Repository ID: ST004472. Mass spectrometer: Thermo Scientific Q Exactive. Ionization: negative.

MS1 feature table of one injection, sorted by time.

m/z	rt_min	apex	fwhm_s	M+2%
222.990	7.73	8.1e4	7	-
236.064	7.73	8.0e4	39	-
275.981	7.73	7.7e4	12	-
103.022	7.73	7.4e4	51	-
122.025	7.73	7.1e4	104	-
291.013	7.73	7.0e4	11	-
222.968	7.73	6.8e4	17	-
265.060	7.73	6.7e4	10	-
265.037	7.73	6.0e4	7	-
300.968	7.73	5.9e4	14	-
217.062	7.73	5.7e4	26	-
137.986	7.73	5.3e4	22	-
168.044	7.73	4.7e4	9	-
227.087	7.73	4.5e4	54	-
111.031	7.73	4.5e4	33	-
325.008	7.73	4.4e4	16	-
110.025	7.73	4.4e4	64	-
221.052	7.73	4.1e4	23	-
263.115	7.73	4.0e4	6	-
132.993	7.73	4.0e4	17	-
238.061	7.73	3.9e4	28	-
101.061	7.76	4.4e5	87	-
187.039	7.76	4.1e5	14	-
128.999	7.76	4.0e5	17	-
195.088	7.76	3.7e5	10	-
220.031	7.76	3.5e5	22	-
204.043	7.76	3.2e5	16	-
96.970	7.76	3.1e5	84	-
135.895	7.76	2.8e5	93	-
130.996	7.76	2.7e5	17	-
199.170	7.76	2.6e5	325	-
329.081	7.76	2.1e5	10	-
188.023	7.76	2.1e5	14	-
233.045	7.76	2.0e5	13	-
263.063	7.76	1.8e5	12	-
166.051	7.76	1.7e5	23	-
86.025	7.76	1.5e5	132	-
306.058	7.76	1.5e5	7	-
189.036	7.76	1.5e5	16	-
98.967	7.76	1.4e5	67	-
